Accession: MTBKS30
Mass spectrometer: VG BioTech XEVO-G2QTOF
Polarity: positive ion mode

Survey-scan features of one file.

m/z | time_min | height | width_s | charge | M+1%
919.264 | 3.55 | 1.1e3 | 1 | - | -
519.193 | 3.55 | 6.1e2 | 2 | - | -
387.204 | 3.56 | 6.6e2 | 1 | - | -
158.961 | 3.56 | 1.2e3 | 17 | - | -
920.248 | 3.56 | 7.3e2 | 1 | - | -
590.277 | 3.56 | 5.8e2 | 1 | - | -
421.149 | 3.57 | 5.9e2 | 1 | - | -
295.104 | 3.57 | 1.4e3 | 1 | - | -
421.140 | 3.57 | 5.7e2 | 1 | - | -
625.289 | 3.57 | 6.9e2 | 2 | - | -
492.192 | 3.57 | 9.7e2 | 1 | - | -
464.174 | 3.57 | 6.3e2 | 1 | - | -
163.039 | 3.58 | 9.6e2 | 4 | - | -
492.209 | 3.58 | 1.6e3 | 3 | - | -
919.225 | 3.58 | 6.6e2 | 1 | - | -
469.129 | 3.58 | 5.7e2 | 3 | - | -
145.049 | 3.58 | 6.2e2 | 1 | - | -
295.102 | 3.59 | 1.8e3 | 1 | - | -
189.131 | 3.59 | 6.7e2 | 1 | - | -
153.054 | 3.59 | 1.8e3 | 3 | - | -
622.256 | 3.59 | 6.1e2 | 1 | - | -
476.191 | 3.59 | 1.1e3 | 1 | - | -
486.105 | 3.59 | 8.0e2 | 1 | - | -
919.242 | 3.59 | 7.6e2 | 1 | 1 | 69
374.221 | 3.59 | 6.7e2 | 1 | - | -
195.066 | 3.59 | 5.8e2 | 2 | - | -
438.193 | 3.60 | 1.2e3 | 3 | 1 | 32
374.214 | 3.60 | 7.9e2 | 2 | - | -
622.269 | 3.60 | 1.2e3 | 1 | 1 | 37
481.099 | 3.60 | 7.5e2 | 3 | - | -
641.294 | 3.60 | 7.4e2 | 1 | - | -
147.042 | 3.60 | 5.6e2 | 1 | - | -
476.196 | 3.60 | 1.1e3 | 2 | - | -
230.173 | 3.60 | 7.4e2 | 2 | - | -
293.096 | 3.60 | 6.1e2 | 1 | - | -
205.087 | 3.60 | 1.4e3 | 2 | 1 | 17
205.085 | 3.60 | 1.5e3 | 1 | 1 | 15
155.107 | 3.60 | 7.8e2 | 3 | - | -
402.160 | 3.60 | 7.0e2 | 3 | 1 | 38
265.107 | 3.60 | 1.8e3 | 2 | - | -
641.273 | 3.60 | 7.8e2 | 1 | - | -
402.166 | 3.61 | 9.2e2 | 1 | - | -
940.279 | 3.61 | 8.4e2 | 1 | - | -
464.169 | 3.61 | 5.6e2 | 0 | - | -
642.299 | 3.61 | 9.1e2 | 2 | - | -
520.181 | 3.61 | 1.1e3 | 3 | - | -
195.064 | 3.61 | 5.9e2 | 3 | - | -
506.181 | 3.61 | 5.5e2 | 1 | - | -
642.272 | 3.61 | 5.4e2 | 1 | - | -
940.255 | 3.62 | 6.5e2 | 0 | - | -
626.290 | 3.62 | 1.6e3 | 1 | - | -
628.168 | 3.62 | 7.1e2 | 2 | - | -
622.283 | 3.62 | 7.9e2 | 1 | - | -
485.091 | 3.62 | 6.3e2 | 1 | - | -
409.136 | 3.62 | 5.9e2 | 1 | - | -
940.274 | 3.62 | 1.3e3 | 3 | 1 | 60
622.255 | 3.62 | 1.2e3 | 2 | - | -
133.100 | 3.63 | 1.2e3 | 2 | - | -
628.151 | 3.63 | 5.9e2 | 1 | 1 | 34
626.281 | 3.63 | 5.7e2 | 1 | - | -
641.286 | 3.63 | 5.5e2 | 1 | - | -
175.152 | 3.63 | 5.7e2 | 1 | - | -
173.132 | 3.63 | 8.8e2 | 3 | - | -
438.201 | 3.63 | 7.3e2 | 1 | - | -
627.155 | 3.63 | 1.9e3 | 1 | - | -
626.301 | 3.63 | 1.2e3 | 3 | - | -
622.276 | 3.63 | 9.8e2 | 1 | - | -
640.302 | 3.63 | 6.8e2 | 2 | - | -
450.266 | 3.63 | 6.1e2 | 1 | - | -
640.272 | 3.64 | 8.6e2 | 0 | - | -
506.203 | 3.64 | 1.0e3 | 3 | 1 | 44
223.133 | 3.64 | 7.7e2 | 3 | - | -
409.128 | 3.64 | 7.5e2 | 1 | 1 | 34
209.153 | 3.64 | 8.3e2 | 5 | - | -
622.262 | 3.64 | 8.0e2 | 2 | - | -
772.358 | 3.64 | 6.9e2 | 3 | 1 | 55
592.304 | 3.64 | 6.3e2 | 3 | - | -
139.075 | 3.64 | 6.1e2 | 3 | - | -
163.038 | 3.64 | 5.7e2 | 6 | - | -
175.147 | 3.64 | 1.3e3 | 3 | 1 | 12
601.232 | 3.64 | 9.3e2 | 3 | - | -
339.109 | 3.64 | 5.4e2 | 3 | - | -
626.320 | 3.65 | 7.0e2 | 2 | - | -
185.080 | 3.67 | 6.8e2 | 4 | - | -
307.129 | 3.67 | 1.6e3 | 2 | - | -
216.123 | 3.67 | 6.9e2 | 2 | - | -
391.081 | 3.67 | 5.9e2 | 3 | - | -
706.271 | 3.67 | 5.3e2 | 2 | - | -
373.068 | 3.67 | 7.5e2 | 4 | - | -
330.192 | 3.67 | 6.7e2 | 2 | - | -
181.122 | 3.67 | 6.0e2 | 3 | - | -
381.128 | 3.68 | 7.0e2 | 2 | - | -
369.114 | 3.68 | 7.5e2 | 1 | - | -
293.103 | 3.68 | 1.4e3 | 4 | - | -
775.221 | 3.68 | 6.8e2 | 1 | - | -
734.319 | 3.69 | 7.0e2 | 1 | - | -
551.184 | 3.69 | 6.4e2 | 3 | - | -
434.211 | 3.69 | 6.4e2 | 1 | - | -
502.195 | 3.69 | 8.3e2 | 1 | - | -
369.123 | 3.69 | 6.7e2 | 1 | - | -
769.324 | 3.69 | 6.2e2 | 1 | 1 | 35
775.209 | 3.69 | 6.0e2 | 4 | - | -
434.202 | 3.69 | 1.6e3 | 1 | - | -
592.296 | 3.69 | 9.6e2 | 3 | - | -
462.234 | 3.70 | 8.4e2 | 2 | - | -
610.305 | 3.70 | 1.1e3 | 2 | - | -
181.122 | 3.70 | 6.6e2 | 2 | - | -
501.197 | 3.70 | 1.3e3 | 2 | - | -
225.149 | 3.70 | 7.4e2 | 2 | - | -
293.100 | 3.71 | 9.4e2 | 1 | - | -
519.213 | 3.71 | 9.2e2 | 1 | - | -
610.311 | 3.71 | 7.9e2 | 1 | 1 | 45
462.222 | 3.71 | 6.7e2 | 1 | - | -
110.019 | 3.71 | 5.4e2 | 1 | - | -
537.211 | 3.71 | 1.5e3 | 2 | 1 | 22
624.288 | 3.71 | 1.3e3 | 3 | - | -
219.149 | 3.71 | 1.6e3 | 3 | 1 | 18
375.156 | 3.71 | 1.4e3 | 1 | - | -
357.146 | 3.71 | 9.1e2 | 3 | - | -
934.298 | 3.71 | 6.8e2 | 1 | - | -
935.291 | 3.72 | 6.8e2 | 0 | - | -
216.124 | 3.72 | 1.1e3 | 3 | - | -
191.143 | 3.72 | 1.8e3 | 3 | - | -
935.261 | 3.73 | 9.2e2 | 1 | - | -
624.282 | 3.73 | 9.2e2 | 1 | - | -
389.223 | 3.73 | 8.1e2 | 1 | - | -
647.230 | 3.73 | 6.4e2 | 1 | - | -
610.289 | 3.73 | 5.5e2 | 1 | - | -
227.163 | 3.73 | 6.2e2 | 3 | - | -
755.344 | 3.73 | 1.6e3 | 2 | - | -
389.216 | 3.73 | 1.1e3 | 2 | - | -
185.081 | 3.73 | 1.1e3 | 2 | - | -
387.205 | 3.73 | 1.1e3 | 1 | - | -
375.153 | 3.73 | 1.0e3 | 1 | - | -
455.129 | 3.73 | 7.1e2 | 1 | - | -
549.243 | 3.74 | 6.5e2 | 1 | 1 | 53
755.363 | 3.74 | 6.2e2 | 1 | - | -
181.124 | 3.74 | 5.5e2 | 1 | - | -
638.266 | 3.75 | 7.6e2 | 2 | - | -
549.254 | 3.75 | 1.6e3 | 2 | - | -
185.079 | 3.75 | 7.7e2 | 1 | - | -
599.219 | 3.75 | 5.9e2 | 3 | - | -
441.257 | 3.75 | 5.7e2 | 0 | - | -
641.170 | 3.75 | 5.7e2 | 0 | 1 | 44
495.183 | 3.76 | 5.4e2 | 1 | - | -
417.162 | 3.76 | 9.4e2 | 1 | - | -
387.200 | 3.76 | 8.2e2 | 2 | - | -
365.142 | 3.76 | 1.4e3 | 2 | - | -
935.251 | 3.76 | 1.1e3 | 2 | - | -
365.124 | 3.76 | 9.0e2 | 1 | - | -
438.233 | 3.76 | 6.0e2 | 2 | - | -
227.129 | 3.76 | 5.5e2 | 3 | - | -
448.105 | 3.77 | 1.8e3 | 3 | - | -
435.149 | 3.77 | 1.3e3 | 1 | - | -
441.254 | 3.77 | 1.1e3 | 2 | - | -
816.338 | 3.77 | 6.0e2 | 1 | - | -
145.049 | 3.77 | 1.8e3 | 3 | - | -
253.143 | 3.77 | 1.6e3 | 2 | 1 | 13
97.028 | 3.77 | 1.6e3 | 3 | - | -
177.053 | 3.77 | 9.3e2 | 1 | - | -
806.402 | 3.77 | 6.3e2 | 2 | 1 | 52
789.376 | 3.77 | 1.5e3 | 1 | - | -
127.038 | 3.77 | 1.5e3 | 4 | - | -
689.293 | 3.77 | 1.5e3 | 1 | 1 | 46
133.049 | 3.77 | 1.3e3 | 3 | - | -
365.130 | 3.77 | 1.3e3 | 1 | - | -
225.151 | 3.77 | 1.0e3 | 2 | - | -
174.076 | 3.77 | 8.8e2 | 3 | - | -
245.140 | 3.77 | 6.9e2 | 2 | - | -
604.268 | 3.77 | 6.4e2 | 2 | - | -
808.349 | 3.77 | 6.4e2 | 2 | 2 | 60
227.166 | 3.77 | 6.1e2 | 1 | - | -
527.237 | 3.77 | 1.8e3 | 2 | - | -
289.165 | 3.77 | 1.3e3 | 2 | - | -
115.039 | 3.77 | 1.2e3 | 2 | - | -
449.110 | 3.77 | 1.1e3 | 2 | - | -
207.142 | 3.77 | 8.3e2 | 2 | - | -
241.071 | 3.78 | 1.7e3 | 3 | - | -
223.061 | 3.78 | 9.5e2 | 3 | - | -
435.140 | 3.78 | 9.1e2 | 1 | - | -
229.070 | 3.78 | 8.4e2 | 2 | - | -
189.126 | 3.78 | 8.1e2 | 3 | - | -
211.060 | 3.78 | 6.8e2 | 2 | - | -
689.306 | 3.78 | 1.2e3 | 1 | - | -
277.094 | 3.78 | 1.0e3 | 1 | - | -
589.202 | 3.78 | 9.2e2 | 2 | - | -
790.385 | 3.78 | 7.2e2 | 1 | - | -
422.151 | 3.78 | 5.9e2 | 2 | - | -
620.746 | 3.78 | 5.5e2 | 2 | - | -
137.096 | 3.78 | 1.3e3 | 3 | - | -
233.139 | 3.78 | 1.1e3 | 3 | - | -
619.235 | 3.78 | 1.0e3 | 1 | - | -
235.133 | 3.78 | 9.9e2 | 2 | - | -
85.029 | 3.78 | 9.2e2 | 3 | - | -
557.248 | 3.78 | 7.7e2 | 1 | - | -
619.247 | 3.78 | 1.2e3 | 3 | - | -
827.334 | 3.78 | 8.7e2 | 2 | - | -
816.328 | 3.78 | 7.7e2 | 1 | - | -
689.276 | 3.78 | 7.3e2 | 1 | - | -
271.157 | 3.78 | 5.5e2 | 1 | - | -
417.171 | 3.78 | 1.5e3 | 3 | - | -
211.132 | 3.78 | 9.5e2 | 3 | - | -
217.073 | 3.78 | 7.7e2 | 2 | - | -
155.106 | 3.78 | 6.1e2 | 4 | - | -
359.178 | 3.78 | 6.0e2 | 1 | - | -
435.147 | 3.79 | 1.3e3 | 0 | - | -
225.168 | 3.79 | 1.3e3 | 2 | - | -
296.105 | 3.79 | 9.0e2 | 2 | - | -
576.270 | 3.79 | 6.9e2 | 2 | - | -
135.117 | 3.79 | 6.2e2 | 4 | - | -
626.295 | 3.79 | 5.6e2 | 1 | - | -
211.135 | 3.79 | 9.3e2 | 1 | - | -
619.744 | 3.79 | 7.7e2 | 2 | - | -
789.392 | 3.79 | 6.9e2 | 1 | - | -
603.268 | 3.79 | 6.5e2 | 1 | - | -
642.299 | 3.79 | 6.4e2 | 2 | - | -
621.247 | 3.79 | 5.6e2 | 1 | - | -
414.166 | 3.79 | 7.4e2 | 3 | - | -
227.166 | 3.79 | 6.8e2 | 1 | - | -
277.093 | 3.79 | 5.8e2 | 1 | - | -
610.289 | 3.80 | 5.6e2 | 1 | - | -
289.164 | 3.80 | 8.5e2 | 1 | - | -
624.285 | 3.80 | 6.6e2 | 2 | - | -
963.284 | 3.80 | 1.4e3 | 1 | - | -
482.179 | 3.81 | 9.1e2 | 1 | - | -
175.148 | 3.81 | 7.0e2 | 5 | - | -
626.290 | 3.81 | 6.6e2 | 1 | - | -
610.304 | 3.81 | 8.2e2 | 4 | - | -
624.291 | 3.81 | 7.0e2 | 2 | - | -
413.218 | 3.81 | 9.3e2 | 1 | - | -
523.195 | 3.81 | 1.3e3 | 3 | - | -
965.271 | 3.81 | 7.3e2 | 1 | - | -
401.161 | 3.81 | 1.6e3 | 2 | - | -
626.303 | 3.82 | 1.1e3 | 3 | - | -
187.132 | 3.82 | 8.2e2 | 2 | - | -
265.107 | 3.82 | 8.0e2 | 3 | - | -
935.264 | 3.82 | 7.1e2 | 1 | - | -
606.283 | 3.82 | 5.9e2 | 1 | - | -
963.302 | 3.82 | 1.5e3 | 1 | - | -
482.187 | 3.82 | 9.7e2 | 1 | - | -
387.145 | 3.82 | 5.8e2 | 1 | - | -
964.306 | 3.82 | 7.9e2 | 1 | - | -
592.280 | 3.83 | 7.5e2 | 1 | - | -
965.286 | 3.83 | 5.9e2 | 1 | - | -
606.273 | 3.83 | 5.8e2 | 1 | - | -
965.296 | 3.83 | 5.9e2 | 1 | - | -
567.186 | 3.83 | 5.6e2 | 1 | - | -
592.297 | 3.83 | 1.5e3 | 2 | - | -
328.155 | 3.84 | 5.6e2 | 2 | - | -
608.274 | 3.84 | 9.3e2 | 1 | 1 | 60
604.264 | 3.84 | 6.2e2 | 1 | 1 | 60
964.279 | 3.85 | 1.4e3 | 3 | 1 | 37
158.961 | 3.85 | 9.6e2 | 5 | - | -
389.219 | 3.85 | 6.9e2 | 2 | - | -
684.261 | 3.85 | 6.0e2 | 1 | - | -
604.255 | 3.85 | 7.0e2 | 1 | - | -
175.147 | 3.85 | 5.6e2 | 3 | - | -
154.159 | 3.85 | 5.5e2 | 2 | - | -
371.202 | 3.85 | 6.0e2 | 1 | - | -
209.154 | 3.86 | 9.4e2 | 3 | - | -
934.248 | 3.86 | 6.8e2 | 1 | - | -
592.289 | 3.86 | 6.9e2 | 1 | - | -
207.138 | 3.86 | 1.8e3 | 9 | - | -
365.132 | 3.86 | 1.6e3 | 1 | - | -
185.081 | 3.87 | 1.2e3 | 2 | - | -
233.117 | 3.87 | 7.5e2 | 2 | - | -
191.141 | 3.87 | 5.6e2 | 2 | - | -
167.070 | 3.87 | 6.5e2 | 2 | - | -
139.075 | 3.87 | 1.2e3 | 2 | 1 | 15
175.075 | 3.87 | 5.6e2 | 2 | - | -
301.179 | 3.87 | 1.3e3 | 1 | 1 | 19
1019.478 | 3.87 | 8.8e2 | 1 | 1 | 63
251.130 | 3.87 | 6.4e2 | 2 | - | -
163.112 | 3.87 | 5.5e2 | 2 | - | -
122.027 | 3.88 | 1.1e3 | 2 | - | -
365.136 | 3.88 | 1.5e3 | 3 | - | -
648.216 | 3.88 | 1.0e3 | 2 | 1 | 36
1018.484 | 3.88 | 8.5e2 | 1 | - | -
1221.296 | 3.89 | 1.0e3 | 2 | - | -
949.265 | 3.89 | 9.2e2 | 1 | - | -
227.164 | 3.89 | 5.6e2 | 1 | - | -
468.111 | 3.90 | 7.0e2 | 2 | - | -
612.099 | 3.90 | 6.0e2 | 1 | - | -
649.118 | 3.90 | 9.0e2 | 3 | - | -
412.218 | 3.90 | 9.4e2 | 2 | - | -
590.282 | 3.90 | 7.2e2 | 1 | - | -
615.172 | 3.90 | 6.2e2 | 2 | - | -
440.248 | 3.91 | 8.5e2 | 2 | - | -
1222.325 | 3.91 | 8.6e2 | 3 | - | -
433.148 | 3.91 | 7.6e2 | 2 | - | -
626.298 | 3.91 | 1.1e3 | 2 | 1 | 28
1235.470 | 3.91 | 8.7e2 | 1 | - | -
950.267 | 3.91 | 5.9e2 | 1 | - | -
1275.212 | 3.91 | 5.5e2 | 1 | - | -
309.119 | 3.91 | 9.7e2 | 3 | - | -
1236.446 | 3.91 | 7.4e2 | 1 | - | -
182.082 | 3.91 | 5.8e2 | 3 | - | -
129.055 | 3.92 | 7.8e2 | 3 | - | -
609.279 | 3.92 | 6.1e2 | 1 | 1 | 49
1221.319 | 3.92 | 1.3e3 | 3 | - | -
440.254 | 3.92 | 1.1e3 | 1 | - | -
207.140 | 3.92 | 6.9e2 | 2 | - | -
85.028 | 3.92 | 6.3e2 | 3 | - | -
363.144 | 3.93 | 5.6e2 | 1 | - | -
612.106 | 3.93 | 7.5e2 | 1 | - | -
208.134 | 3.93 | 6.2e2 | 1 | - | -
451.116 | 3.93 | 5.9e2 | 2 | - | -
209.157 | 3.93 | 6.1e2 | 0 | - | -
609.294 | 3.93 | 1.2e3 | 3 | - | -
608.310 | 3.93 | 1.1e3 | 3 | - | -
949.270 | 3.93 | 9.8e2 | 2 | 1 | 51
209.154 | 3.93 | 5.3e2 | 2 | - | -
163.134 | 3.94 | 8.6e2 | 3 | - | -
626.308 | 3.94 | 6.0e2 | 1 | - | -
309.116 | 3.94 | 5.6e2 | 1 | - | -
363.153 | 3.94 | 7.6e2 | 3 | - | -
1228.384 | 3.94 | 7.1e2 | 1 | - | -
370.238 | 3.95 | 9.5e2 | 1 | 1 | 32
163.131 | 3.95 | 1.0e3 | 1 | - | -
949.255 | 3.95 | 7.5e2 | 1 | - | -
1227.414 | 3.95 | 7.2e2 | 1 | 1 | 85
422.203 | 3.95 | 6.2e2 | 1 | - | -
370.249 | 3.95 | 1.2e3 | 1 | - | -
609.288 | 3.95 | 7.3e2 | 1 | - | -
579.198 | 3.96 | 5.6e2 | 1 | - | -
1227.367 | 3.96 | 9.5e2 | 1 | 1 | 53
1147.430 | 3.96 | 5.5e2 | 1 | - | -
476.192 | 3.96 | 1.8e3 | 3 | 1 | 33
467.107 | 3.96 | 1.3e3 | 1 | - | -
1227.390 | 3.96 | 1.2e3 | 2 | - | -
422.185 | 3.96 | 6.0e2 | 1 | - | -
370.244 | 3.96 | 1.4e3 | 1 | - | -
624.281 | 3.96 | 1.1e3 | 3 | - | -
519.259 | 3.96 | 8.9e2 | 2 | 1 | 38
549.256 | 3.97 | 1.1e3 | 2 | - | -
167.071 | 3.97 | 1.0e3 | 3 | - | -
425.295 | 3.97 | 5.6e2 | 1 | - | -
600.230 | 3.97 | 5.4e2 | 1 | - | -
425.306 | 3.97 | 6.3e2 | 2 | 1 | 28
407.294 | 3.97 | 5.9e2 | 2 | - | -
387.204 | 3.98 | 9.2e2 | 1 | - | -
522.205 | 3.98 | 7.2e2 | 2 | - | -
225.142 | 3.98 | 5.7e2 | 1 | - | -
533.259 | 3.98 | 1.5e3 | 2 | - | -
476.198 | 3.99 | 7.2e2 | 1 | - | -
301.029 | 3.99 | 6.6e2 | 1 | - | -
227.164 | 3.99 | 1.3e3 | 5 | - | -
606.278 | 3.99 | 1.1e3 | 3 | - | -
175.148 | 3.99 | 7.9e2 | 3 | - | -
371.207 | 3.99 | 1.6e3 | 3 | - | -
169.086 | 3.99 | 1.1e3 | 2 | - | -
173.132 | 3.99 | 7.9e2 | 3 | - | -
133.101 | 3.99 | 6.6e2 | 3 | - | -
599.226 | 4.00 | 9.8e2 | 1 | - | -
590.274 | 4.00 | 8.4e2 | 3 | 1 | 25
344.150 | 4.00 | 1.9e3 | 2 | 1 | 19
207.066 | 4.00 | 5.5e2 | 1 | - | -
182.081 | 4.00 | 8.1e2 | 1 | - | -
466.100 | 4.01 | 1.0e3 | 1 | - | -
449.103 | 4.01 | 7.4e2 | 1 | - | -
206.080 | 4.01 | 5.8e2 | 3 | - | -
475.220 | 4.01 | 7.2e2 | 2 | - | -
613.157 | 4.01 | 7.3e2 | 1 | - | -
579.211 | 4.01 | 9.0e2 | 1 | - | -
249.116 | 4.01 | 8.1e2 | 2 | - | -
175.153 | 4.02 | 5.5e2 | 1 | - | -
579.201 | 4.02 | 6.0e2 | 1 | - | -
606.278 | 4.02 | 1.2e3 | 1 | - | -
466.106 | 4.03 | 7.8e2 | 3 | - | -
608.277 | 4.03 | 1.5e3 | 1 | - | -
227.160 | 4.03 | 7.9e2 | 1 | - | -
339.106 | 4.04 | 8.0e2 | 1 | - | -
227.154 | 4.04 | 5.6e2 | 1 | - | -
226.180 | 4.05 | 5.5e2 | 2 | - | -
629.296 | 4.05 | 5.5e2 | 1 | - | -
467.246 | 4.05 | 5.4e2 | 1 | - | -
158.961 | 4.05 | 9.6e2 | 5 | - | -
624.281 | 4.05 | 7.6e2 | 1 | - | -
752.322 | 4.05 | 1.5e3 | 1 | - | -
608.278 | 4.05 | 1.1e3 | 2 | - | -
339.110 | 4.06 | 8.6e2 | 3 | - | -
173.132 | 4.06 | 7.5e2 | 4 | - | -
624.292 | 4.06 | 6.1e2 | 2 | - | -
606.264 | 4.06 | 5.4e2 | 2 | - | -
133.101 | 4.06 | 8.7e2 | 6 | - | -
372.213 | 4.07 | 9.3e2 | 1 | - | -
466.108 | 4.07 | 1.2e3 | 1 | - | -
207.138 | 4.07 | 1.6e3 | 9 | - | -
372.201 | 4.07 | 6.5e2 | 1 | - | -
1185.404 | 4.07 | 5.7e2 | 1 | - | -
329.244 | 4.07 | 5.6e2 | 1 | - | -
413.341 | 4.07 | 7.2e2 | 2 | - | -
393.315 | 4.07 | 5.4e2 | 1 | - | -
351.108 | 4.07 | 6.4e2 | 2 | - | -
491.299 | 4.07 | 5.7e2 | 1 | - | -
372.208 | 4.08 | 1.1e3 | 1 | - | -
755.353 | 4.08 | 7.8e2 | 1 | - | -
314.143 | 4.08 | 6.2e2 | 1 | - | -
182.189 | 4.08 | 1.6e3 | 3 | - | -
137.095 | 4.08 | 1.3e3 | 2 | - | -
